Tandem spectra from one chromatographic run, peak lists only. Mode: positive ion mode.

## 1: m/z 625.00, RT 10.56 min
<peaks>
  268.206 13
  283.206 8
  429.319 53
  430.322 11
  473.345 100
  474.349 24
  517.371 49
  518.374 12
  531.258 15
  561.397 17
</peaks>

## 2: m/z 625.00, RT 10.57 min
<peaks>
  283.206 9
  429.319 36
  473.345 100
  474.349 25
  517.371 71
  518.374 18
  531.258 14
  561.398 30
  562.401 8
  605.424 13
</peaks>

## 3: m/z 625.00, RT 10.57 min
<peaks>
  283.206 11
  429.318 26
  473.345 100
  474.349 25
  517.371 97
  518.374 26
  531.257 13
  561.397 53
  562.399 15
  605.423 23
</peaks>

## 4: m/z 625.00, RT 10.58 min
<peaks>
  133.087 12
  429.319 16
  473.345 72
  474.348 17
  517.371 100
  518.374 27
  561.398 69
  562.400 19
  605.423 35
  606.426 12
</peaks>

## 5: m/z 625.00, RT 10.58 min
<peaks>
  133.087 14
  429.319 12
  473.345 50
  474.349 12
  517.371 100
  518.374 26
  561.397 87
  562.401 25
  605.423 54
  606.426 16
</peaks>

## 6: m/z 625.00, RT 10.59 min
<peaks>
  89.060 9
  133.086 15
  355.283 9
  473.345 31
  517.371 92
  518.374 24
  561.397 100
  562.400 29
  605.423 74
  606.426 23
</peaks>

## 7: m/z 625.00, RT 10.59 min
<peaks>
  133.086 16
  279.094 9
  473.345 19
  517.371 68
  518.373 17
  561.397 100
  562.400 29
  605.423 86
  606.426 27
  621.398 9
</peaks>

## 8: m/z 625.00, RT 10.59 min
<peaks>
  89.060 9
  133.086 18
  473.345 12
  517.371 51
  518.373 14
  561.397 96
  562.400 27
  605.424 100
  606.427 31
  621.400 10
</peaks>

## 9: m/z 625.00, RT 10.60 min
<peaks>
  89.060 10
  133.086 18
  201.047 9
  355.283 10
  517.371 33
  561.398 77
  562.400 22
  605.424 100
  606.427 30
  621.398 11
</peaks>

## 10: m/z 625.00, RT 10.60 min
<peaks>
  89.060 10
  98.962 11
  133.087 21
  355.283 11
  517.371 23
  561.397 65
  562.399 18
  605.423 100
  606.426 31
  621.399 11
</peaks>

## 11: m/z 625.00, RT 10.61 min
<peaks>
  98.962 15
  133.087 25
  201.047 16
  279.094 17
  355.282 17
  517.372 16
  561.397 54
  562.398 15
  605.423 100
  606.427 29
</peaks>

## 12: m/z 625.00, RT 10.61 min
<peaks>
  98.962 22
  133.087 32
  201.047 28
  279.094 29
  355.284 28
  399.308 19
  443.335 20
  561.398 45
  605.424 100
  606.428 29
</peaks>

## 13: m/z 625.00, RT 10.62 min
<peaks>
  98.962 40
  133.087 46
  201.047 51
  279.094 48
  355.282 51
  443.335 39
  487.360 38
  517.291 42
  561.397 45
  605.423 100
</peaks>

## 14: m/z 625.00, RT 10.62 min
<peaks>
  98.962 90
  201.047 96
  279.094 88
  292.265 67
  355.283 93
  443.334 75
  487.360 64
  517.290 84
  533.349 63
  605.423 100
</peaks>

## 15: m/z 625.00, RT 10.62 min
<peaks>
  98.962 81
  201.047 91
  279.094 100
  292.263 62
  355.282 75
  443.335 80
  487.361 68
  517.291 86
  533.346 71
  577.374 61
</peaks>

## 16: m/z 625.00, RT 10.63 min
<peaks>
  98.962 94
  201.047 100
  279.094 95
  292.264 68
  355.283 92
  443.337 76
  487.361 68
  517.292 74
  533.348 77
  621.401 73
</peaks>

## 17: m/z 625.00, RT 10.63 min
<peaks>
  98.962 94
  201.047 99
  279.095 100
  292.265 70
  355.282 72
  443.335 64
  487.361 59
  533.348 83
  555.360 63
  577.374 66
</peaks>

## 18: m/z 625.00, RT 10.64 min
<peaks>
  98.962 92
  201.047 94
  248.144 69
  279.094 99
  292.265 67
  355.282 71
  533.346 100
  555.360 73
  577.374 76
  599.387 70
</peaks>

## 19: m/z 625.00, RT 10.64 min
<peaks>
  98.962 78
  201.047 87
  248.145 66
  279.095 100
  355.283 71
  511.335 65
  533.348 81
  555.361 77
  577.374 77
  599.387 72
</peaks>

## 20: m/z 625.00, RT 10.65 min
<peaks>
  98.962 97
  201.047 100
  279.094 87
  311.255 71
  355.283 76
  533.348 99
  555.361 98
  575.285 88
  577.373 93
  599.385 71
</peaks>

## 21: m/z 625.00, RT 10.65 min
<peaks>
  98.962 83
  201.046 97
  279.094 100
  355.283 68
  511.335 67
  533.348 99
  555.361 84
  575.284 98
  577.374 79
  599.385 65
</peaks>

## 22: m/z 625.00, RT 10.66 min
<peaks>
  98.962 61
  201.047 68
  279.094 71
  311.254 49
  355.282 54
  533.349 58
  555.359 59
  575.284 100
  577.373 60
  599.388 50
</peaks>

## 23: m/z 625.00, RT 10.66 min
<peaks>
  98.962 48
  201.047 61
  279.094 59
  355.283 47
  511.334 45
  533.349 57
  555.361 50
  575.285 100
  577.373 50
  599.387 46
</peaks>

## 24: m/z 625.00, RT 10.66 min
<peaks>
  98.962 37
  201.047 44
  279.094 45
  311.255 33
  355.283 41
  473.346 36
  533.347 41
  555.361 37
  575.284 100
  577.373 36
</peaks>

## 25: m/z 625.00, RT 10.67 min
<peaks>
  98.962 31
  201.047 30
  279.094 33
  355.283 42
  473.345 33
  511.335 30
  533.347 33
  555.360 30
  575.284 100
  577.373 31
</peaks>

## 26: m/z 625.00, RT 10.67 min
<peaks>
  98.962 28
  201.047 31
  279.094 32
  355.282 45
  473.344 32
  511.335 29
  533.347 32
  555.361 27
  575.284 100
  577.374 30
</peaks>

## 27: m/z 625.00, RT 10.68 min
<peaks>
  201.047 31
  279.094 31
  355.282 49
  441.265 30
  473.344 33
  511.333 28
  533.347 30
  555.360 27
  575.284 100
  577.372 25
</peaks>

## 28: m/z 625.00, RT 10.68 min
<peaks>
  98.962 25
  201.047 27
  279.094 32
  355.282 52
  441.265 37
  473.344 28
  511.334 29
  533.348 28
  555.361 25
  575.284 100
</peaks>

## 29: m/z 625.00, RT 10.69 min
<peaks>
  98.962 24
  201.047 24
  279.094 26
  355.282 56
  441.265 43
  473.345 30
  511.334 25
  533.348 24
  562.368 24
  575.284 100
</peaks>

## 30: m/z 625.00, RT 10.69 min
<peaks>
  98.962 21
  201.047 22
  279.095 24
  355.282 52
  441.265 34
  473.345 27
  511.335 21
  533.349 20
  562.369 22
  575.285 100
</peaks>

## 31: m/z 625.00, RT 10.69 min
<peaks>
  201.047 20
  279.094 21
  355.282 52
  441.266 31
  473.345 26
  511.335 21
  533.348 20
  562.369 23
  575.284 100
  576.288 23
</peaks>

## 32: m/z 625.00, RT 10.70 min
<peaks>
  201.047 19
  279.094 20
  355.282 49
  441.266 24
  467.308 21
  473.345 28
  511.334 20
  562.369 24
  575.284 100
  576.288 24
</peaks>

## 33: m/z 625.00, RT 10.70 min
<peaks>
  98.962 19
  201.047 19
  279.095 21
  355.283 50
  374.303 22
  467.308 25
  473.344 25
  562.370 24
  575.284 100
  576.288 24
</peaks>

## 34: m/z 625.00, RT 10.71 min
<peaks>
  201.047 21
  279.095 22
  355.282 45
  374.303 28
  399.308 20
  467.307 26
  473.344 27
  562.368 26
  575.284 100
  576.287 24
</peaks>

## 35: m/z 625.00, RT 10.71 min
<peaks>
  201.047 19
  279.095 20
  355.283 47
  374.304 34
  399.309 24
  467.308 30
  473.345 27
  562.370 25
  575.284 100
  576.288 23
</peaks>

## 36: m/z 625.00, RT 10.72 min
<peaks>
  98.962 19
  355.282 47
  374.303 38
  399.308 27
  467.309 39
  473.345 28
  489.322 19
  562.369 26
  575.284 100
  576.287 24
</peaks>

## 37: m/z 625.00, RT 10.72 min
<peaks>
  279.094 22
  355.282 45
  374.303 37
  399.309 30
  467.308 44
  473.345 27
  489.322 24
  562.368 28
  575.284 100
  576.287 23
</peaks>

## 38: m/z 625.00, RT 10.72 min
<peaks>
  201.047 24
  279.094 25
  355.282 53
  374.303 41
  399.309 33
  467.309 56
  467.809 25
  473.344 31
  562.369 32
  575.284 100
</peaks>

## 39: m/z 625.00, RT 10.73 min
<peaks>
  279.095 26
  355.283 46
  374.303 44
  399.309 34
  467.309 64
  467.811 29
  473.345 29
  489.322 26
  562.369 31
  575.284 100
</peaks>

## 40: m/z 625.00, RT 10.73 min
<peaks>
  201.047 27
  355.283 50
  374.303 63
  399.308 38
  467.309 77
  467.811 37
  473.345 29
  489.322 32
  562.368 37
  575.284 100
</peaks>

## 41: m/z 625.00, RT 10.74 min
<peaks>
  279.094 30
  355.283 44
  374.303 96
  399.308 42
  467.307 95
  467.811 46
  473.345 31
  489.321 31
  562.368 44
  575.284 100
</peaks>

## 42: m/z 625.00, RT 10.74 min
<peaks>
  201.047 22
  279.094 23
  355.282 27
  374.304 100
  399.309 28
  467.308 77
  467.811 38
  489.320 22
  562.369 32
  575.284 58
</peaks>

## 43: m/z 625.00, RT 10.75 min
<peaks>
  279.094 18
  355.284 19
  374.303 100
  375.308 22
  399.309 22
  467.308 70
  467.811 35
  489.321 20
  562.367 26
  575.284 40
</peaks>

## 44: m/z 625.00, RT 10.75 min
<peaks>
  201.047 17
  279.094 17
  374.303 100
  375.306 23
  399.308 18
  467.308 66
  467.810 32
  489.322 17
  562.368 25
  575.284 29
</peaks>

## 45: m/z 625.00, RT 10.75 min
<peaks>
  201.047 17
  279.094 16
  374.303 100
  375.306 22
  399.309 16
  467.308 69
  467.810 35
  489.321 14
  562.368 21
  575.285 21
</peaks>

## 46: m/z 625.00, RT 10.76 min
<peaks>
  98.962 14
  201.047 16
  279.095 15
  374.304 100
  375.308 21
  399.307 14
  467.309 77
  467.811 36
  562.368 23
  575.284 16
</peaks>

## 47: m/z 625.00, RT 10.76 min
<peaks>
  98.962 13
  201.047 18
  279.094 18
  374.303 100
  375.307 21
  467.308 83
  467.810 39
  519.308 14
  562.368 23
  575.284 13
</peaks>

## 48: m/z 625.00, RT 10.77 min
<peaks>
  98.962 14
  201.046 17
  279.094 17
  374.303 100
  375.307 24
  467.308 88
  467.810 43
  519.306 22
  562.368 23
  619.312 14
</peaks>

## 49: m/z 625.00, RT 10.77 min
<peaks>
  98.962 14
  201.047 20
  279.094 20
  374.303 96
  375.306 22
  467.308 100
  467.810 49
  519.306 33
  562.368 26
  619.311 21
</peaks>

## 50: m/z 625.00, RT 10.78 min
<peaks>
  201.047 20
  279.093 19
  374.303 81
  375.306 17
  467.309 100
  467.811 46
  468.312 15
  519.307 40
  562.368 26
  619.310 28
</peaks>

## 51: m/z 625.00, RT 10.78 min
<peaks>
  201.047 18
  279.093 17
  374.304 59
  467.308 100
  467.811 47
  468.311 14
  519.306 35
  562.368 25
  562.871 14
  619.310 36
</peaks>

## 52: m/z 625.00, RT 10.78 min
<peaks>
  98.962 15
  201.047 17
  279.094 18
  374.303 41
  467.308 100
  467.810 46
  468.311 15
  519.306 34
  562.367 23
  619.310 45
</peaks>

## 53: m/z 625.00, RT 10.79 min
<peaks>
  98.962 15
  201.048 17
  279.094 15
  374.303 23
  467.308 100
  467.810 51
  519.307 28
  562.368 25
  619.311 58
  620.314 15
</peaks>

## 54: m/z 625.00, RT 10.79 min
<peaks>
  98.962 14
  201.047 18
  279.094 18
  467.308 100
  467.810 46
  468.311 14
  519.306 19
  562.368 25
  619.310 62
  620.315 16
</peaks>

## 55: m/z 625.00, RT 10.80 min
<peaks>
  98.962 15
  201.047 16
  256.264 21
  279.095 21
  467.308 100
  467.810 49
  468.312 13
  562.367 23
  619.310 74
  620.314 18
</peaks>

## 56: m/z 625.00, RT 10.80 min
<peaks>
  98.962 16
  201.047 19
  256.264 49
  279.094 20
  385.178 18
  467.308 100
  467.810 49
  562.368 22
  619.310 82
  620.314 21
</peaks>

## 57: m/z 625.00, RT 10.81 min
<peaks>
  201.047 14
  256.264 100
  257.267 17
  279.094 17
  385.178 22
  467.308 84
  467.810 45
  562.369 21
  619.310 89
  620.313 22
</peaks>

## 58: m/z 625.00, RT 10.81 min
<peaks>
  201.047 9
  256.264 100
  257.267 18
  279.095 11
  385.178 14
  467.308 45
  467.810 21
  562.368 11
  619.310 54
  620.313 13
</peaks>

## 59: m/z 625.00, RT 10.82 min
<peaks>
  201.047 6
  256.264 100
  257.267 17
  279.094 6
  385.178 11
  467.308 28
  467.810 14
  562.368 8
  619.310 39
  620.313 9
</peaks>

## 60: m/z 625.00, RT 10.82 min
<peaks>
  256.264 100
  257.267 17
  368.426 9
  374.303 6
  385.179 10
  467.308 19
  467.809 9
  562.367 5
  619.310 30
  620.314 8
</peaks>

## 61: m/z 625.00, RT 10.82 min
<peaks>
  256.264 100
  257.267 18
  368.426 23
  369.429 6
  374.304 6
  385.179 10
  467.308 15
  467.810 8
  619.311 28
  620.314 7
</peaks>

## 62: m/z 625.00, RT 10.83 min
<peaks>
  256.264 100
  257.267 17
  368.425 50
  369.429 13
  374.303 7
  385.179 11
  467.308 14
  467.810 7
  619.310 28
  620.314 8
</peaks>

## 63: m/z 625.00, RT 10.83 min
<peaks>
  256.264 100
  257.267 18
  368.426 97
  369.429 25
  374.304 7
  385.179 14
  467.308 15
  467.810 8
  619.310 32
  620.313 8
</peaks>

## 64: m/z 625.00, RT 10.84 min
<peaks>
  256.264 56
  257.267 10
  368.425 100
  369.429 26
  374.303 4
  385.179 10
  467.307 11
  467.810 5
  619.310 25
  620.314 7
</peaks>

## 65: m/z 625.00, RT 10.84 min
<peaks>
  256.264 32
  257.268 6
  368.425 100
  369.429 26
  385.178 10
  467.308 8
  467.810 4
  619.310 22
  620.313 6
</peaks>

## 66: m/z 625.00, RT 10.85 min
<peaks>
  256.264 18
  355.283 4
  368.425 100
  369.429 26
  385.178 9
  467.308 8
  619.310 20
  620.313 5
</peaks>

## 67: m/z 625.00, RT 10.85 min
<peaks>
  256.264 10
  355.282 6
  368.425 100
  369.429 26
  385.178 10
  467.307 7
  619.310 21
  620.314 6
</peaks>

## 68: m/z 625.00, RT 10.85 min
<peaks>
  256.264 5
  355.282 7
  368.425 100
  369.429 26
  385.178 12
  467.308 7
  619.310 24
  620.312 6
</peaks>

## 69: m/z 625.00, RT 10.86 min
<peaks>
  355.282 9
  368.425 100
  369.429 26
  385.178 14
  467.309 8
  619.310 28
  620.313 7
</peaks>

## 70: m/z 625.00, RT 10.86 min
<peaks>
  355.282 11
  368.425 100
  369.429 26
  385.178 18
  399.308 7
  467.307 9
  467.809 4
  619.310 32
  620.313 8
</peaks>

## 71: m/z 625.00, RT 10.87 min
<peaks>
  355.282 14
  368.426 100
  369.429 26
  385.179 21
  399.308 13
  467.309 11
  467.810 5
  619.311 37
  620.315 9
  622.338 5
</peaks>

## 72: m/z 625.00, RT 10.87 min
<peaks>
  355.282 15
  368.425 100
  369.428 24
  385.178 27
  399.308 21
  467.308 11
  467.810 6
  619.310 39
  620.314 10
  622.339 5
</peaks>

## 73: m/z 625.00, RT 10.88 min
<peaks>
  105.070 7
  355.282 18
  368.425 100
  369.428 27
  385.179 32
  399.308 33
  443.334 11
  467.308 13
  619.310 41
  620.314 11
</peaks>

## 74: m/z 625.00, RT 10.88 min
<peaks>
  355.282 20
  368.425 100
  369.429 26
  385.179 38
  399.308 45
  400.312 9
  443.335 22
  467.306 12
  619.310 41
  620.314 10
</peaks>

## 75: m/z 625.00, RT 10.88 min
<peaks>
  201.047 10
  355.283 21
  368.425 100
  369.429 26
  385.179 44
  399.308 60
  400.312 12
  443.334 37
  467.308 15
  619.310 40
</peaks>

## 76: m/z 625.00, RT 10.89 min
<peaks>
  355.282 22
  368.425 100
  369.429 25
  385.179 52
  399.308 72
  400.312 15
  443.334 58
  467.308 17
  487.360 16
  619.310 36
</peaks>

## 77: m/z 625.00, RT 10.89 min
<peaks>
  200.201 17
  355.282 25
  368.425 100
  369.429 27
  385.178 57
  399.308 82
  443.334 90
  444.338 20
  487.360 27
  619.310 30
</peaks>

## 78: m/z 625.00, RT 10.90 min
<peaks>
  200.201 20
  355.283 24
  368.426 85
  369.429 20
  385.179 54
  399.308 76
  443.335 100
  444.338 23
  487.361 38
  619.311 21
</peaks>

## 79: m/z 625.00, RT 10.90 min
<peaks>
  200.201 16
  355.282 23
  368.425 71
  369.429 18
  385.178 47
  399.308 62
  443.334 100
  444.338 24
  487.361 47
  531.387 20
</peaks>

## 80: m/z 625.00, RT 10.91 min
<peaks>
  355.282 23
  368.426 60
  385.179 43
  399.308 56
  443.335 100
  444.338 22
  487.361 56
  531.388 27
  575.413 17
  619.439 16
</peaks>

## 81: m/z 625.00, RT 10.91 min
<peaks>
  355.283 24
  368.425 56
  385.178 45
  399.309 57
  443.335 100
  444.338 24
  487.361 67
  531.387 36
  575.413 24
  619.439 20
</peaks>

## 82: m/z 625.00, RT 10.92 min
<peaks>
  355.282 23
  368.425 52
  385.178 44
  399.308 56
  443.334 100
  444.339 23
  487.361 74
  531.387 46
  575.413 32
  619.439 25
</peaks>

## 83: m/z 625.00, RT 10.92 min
<peaks>
  355.283 23
  368.425 50
  385.179 47
  399.309 63
  443.335 100
  444.338 23
  487.361 81
  531.387 53
  575.413 39
  619.439 29
</peaks>

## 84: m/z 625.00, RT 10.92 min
<peaks>
  368.425 49
  385.179 50
  399.308 77
  443.335 100
  444.338 23
  485.112 25
  487.361 82
  531.387 61
  575.413 46
  619.439 35
</peaks>

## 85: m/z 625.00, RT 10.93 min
<peaks>
  368.425 44
  385.179 46
  399.308 78
  443.335 100
  444.338 23
  485.113 44
  487.360 76
  531.387 58
  575.413 46
  619.438 36
</peaks>

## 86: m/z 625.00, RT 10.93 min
<peaks>
  368.425 38
  385.178 42
  399.308 81
  443.334 100
  485.112 70
  486.113 28
  487.360 70
  531.386 52
  575.413 42
  619.438 32
</peaks>

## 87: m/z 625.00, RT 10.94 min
<peaks>
  368.425 32
  385.178 36
  399.308 72
  443.334 100
  485.113 93
  486.113 38
  487.360 61
  531.386 45
  575.413 35
  619.439 27
</peaks>

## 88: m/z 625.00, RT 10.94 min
<peaks>
  368.426 24
  385.178 28
  399.308 55
  443.334 88
  485.113 100
  486.114 41
  487.111 26
  487.360 53
  531.387 35
  575.412 25
</peaks>

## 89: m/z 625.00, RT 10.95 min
<peaks>
  368.425 19
  385.178 23
  399.308 46
  443.334 78
  485.112 100
  486.113 40
  487.111 26
  487.360 50
  531.386 31
  575.412 22
</peaks>

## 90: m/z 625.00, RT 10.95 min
<peaks>
  385.178 21
  399.308 39
  443.334 72
  444.338 18
  485.113 100
  486.114 40
  487.111 28
  487.360 48
  531.387 28
  575.413 20
</peaks>

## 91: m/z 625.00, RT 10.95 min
<peaks>
  385.178 20
  399.308 35
  443.334 67
  444.338 16
  485.112 100
  486.113 41
  487.111 28
  487.360 50
  531.386 29
  575.412 21
</peaks>

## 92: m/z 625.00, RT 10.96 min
<peaks>
  385.179 20
  399.308 31
  443.334 65
  485.112 100
  486.113 41
  487.111 27
  487.360 52
  531.386 32
  575.412 24
  619.438 16
</peaks>

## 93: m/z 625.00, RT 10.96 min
<peaks>
  385.178 22
  399.308 29
  443.334 70
  485.113 100
  486.114 41
  487.111 29
  487.361 57
  531.387 38
  575.413 28
  619.438 19
</peaks>

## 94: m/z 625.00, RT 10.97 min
<peaks>
  385.178 23
  399.308 29
  443.334 71
  485.112 100
  486.113 41
  487.111 28
  487.360 59
  531.387 41
  575.412 31
  619.439 22
</peaks>

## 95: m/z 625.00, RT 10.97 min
<peaks>
  385.179 28
  399.308 30
  443.334 81
  485.113 100
  486.113 40
  487.111 28
  487.360 74
  531.386 49
  575.412 37
  619.440 27
</peaks>

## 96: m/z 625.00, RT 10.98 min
<peaks>
  385.178 37
  399.308 34
  443.334 89
  485.113 100
  486.114 42
  487.112 27
  487.361 81
  531.387 60
  575.413 42
  619.439 32
</peaks>

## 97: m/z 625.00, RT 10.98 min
<peaks>
  262.159 26
  385.178 50
  399.308 42
  443.334 100
  485.112 98
  486.114 40
  487.360 99
  531.387 72
  575.413 54
  619.439 39
</peaks>

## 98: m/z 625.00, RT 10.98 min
<peaks>
  262.160 37
  279.094 30
  385.178 53
  399.308 44
  443.334 100
  485.112 74
  487.359 100
  531.387 71
  575.414 53
  619.440 41
</peaks>

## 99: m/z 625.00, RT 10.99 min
<peaks>
  262.159 40
  368.425 30
  385.178 62
  399.307 47
  443.335 100
  485.112 48
  487.360 97
  531.387 71
  575.412 60
  619.438 40
</peaks>

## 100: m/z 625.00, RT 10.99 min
<peaks>
  201.047 36
  262.160 42
  279.093 37
  385.179 68
  399.308 54
  443.335 100
  487.360 94
  531.387 74
  575.413 60
  619.440 37
</peaks>

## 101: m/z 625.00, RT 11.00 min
<peaks>
  201.047 39
  279.094 38
  385.178 73
  399.308 57
  443.334 100
  487.360 89
  531.387 67
  562.370 46
  575.412 51
  584.381 40
</peaks>

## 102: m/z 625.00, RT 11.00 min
<peaks>
  201.047 45
  279.095 44
  385.178 79
  399.308 53
  443.334 100
  487.360 84
  531.387 64
  562.368 46
  575.412 47
  606.396 41
</peaks>

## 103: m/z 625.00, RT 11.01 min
<peaks>
  201.047 42
  279.094 44
  355.283 49
  385.179 86
  399.308 57
  443.334 100
  487.360 83
  531.386 57
  562.370 53
  591.387 49
</peaks>

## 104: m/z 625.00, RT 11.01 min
<peaks>
  279.093 50
  355.282 60
  385.179 85
  399.308 59
  443.334 100
  487.361 80
  531.387 51
  562.369 58
  584.382 45
  591.389 55
</peaks>

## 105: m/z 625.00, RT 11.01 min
<peaks>
  279.093 48
  355.282 69
  385.177 93
  399.308 65
  443.334 100
  487.360 83
  531.385 52
  562.368 64
  584.381 54
  591.388 57
</peaks>

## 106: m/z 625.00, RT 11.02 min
<peaks>
  201.047 49
  279.094 49
  355.282 73
  385.179 94
  399.307 64
  443.334 100
  487.360 77
  562.368 63
  584.380 49
  591.388 59
</peaks>

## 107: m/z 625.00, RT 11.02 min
<peaks>
  201.047 53
  355.282 67
  385.179 92
  399.308 73
  443.334 100
  487.361 74
  531.386 53
  540.354 52
  562.367 58
  591.388 63
</peaks>

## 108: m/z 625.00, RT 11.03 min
<peaks>
  256.263 50
  279.095 51
  355.282 63
  385.179 89
  399.308 82
  443.333 100
  487.360 75
  540.355 60
  562.368 62
  591.390 72
</peaks>

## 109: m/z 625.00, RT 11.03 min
<peaks>
  201.047 57
  256.264 94
  279.094 60
  355.282 58
  385.179 86
  399.308 100
  443.334 99
  487.360 69
  562.367 57
  591.389 73
</peaks>

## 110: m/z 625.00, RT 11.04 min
<peaks>
  201.047 28
  256.264 100
  279.095 30
  385.179 49
  399.308 65
  443.334 60
  487.360 39
  540.355 33
  562.370 30
  591.388 43
</peaks>

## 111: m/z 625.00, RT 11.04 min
<peaks>
  201.048 18
  256.264 100
  279.095 20
  385.180 28
  399.309 42
  443.335 42
  487.361 25
  540.357 19
  562.369 17
  591.389 28
</peaks>

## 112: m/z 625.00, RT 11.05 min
<peaks>
  201.047 14
  256.264 100
  257.267 19
  279.095 14
  385.178 20
  399.308 31
  443.334 33
  487.360 19
  540.355 14
  591.388 20
</peaks>

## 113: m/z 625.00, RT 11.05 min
<peaks>
  256.264 100
  257.267 17
  279.094 10
  385.179 16
  399.308 23
  443.334 30
  487.360 16
  531.387 10
  540.356 11
  591.389 16
</peaks>

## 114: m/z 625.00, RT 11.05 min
<peaks>
  256.264 100
  257.267 16
  279.094 9
  385.178 14
  399.309 18
  443.335 28
  487.361 16
  531.386 9
  540.355 9
  591.388 15
</peaks>

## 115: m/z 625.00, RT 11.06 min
<peaks>
  256.264 100
  257.267 17
  279.095 10
  385.178 14
  399.308 17
  443.334 29
  487.360 19
  531.386 11
  540.355 9
  591.389 16
</peaks>

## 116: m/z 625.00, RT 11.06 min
<peaks>
  256.264 100
  257.267 17
  279.094 12
  385.179 15
  399.308 16
  443.334 31
  487.361 24
  496.329 12
  531.387 16
  591.389 20
</peaks>

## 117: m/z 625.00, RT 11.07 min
<peaks>
  256.264 100
  257.267 18
  385.178 20
  399.308 18
  443.335 41
  487.360 35
  496.328 17
  531.387 23
  575.413 17
  591.388 24
</peaks>

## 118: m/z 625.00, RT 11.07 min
<peaks>
  256.264 100
  279.093 25
  385.178 26
  443.334 51
  487.361 50
  496.329 32
  518.343 22
  531.387 35
  575.413 26
  591.388 39
</peaks>

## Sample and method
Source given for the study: cover crops
Material: root exudate
Setting: hydroponic
Method: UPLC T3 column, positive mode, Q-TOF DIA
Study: CoverCrop RootExudates LCMS/MS DIA
Keywords: cover crops, root exudates
Repository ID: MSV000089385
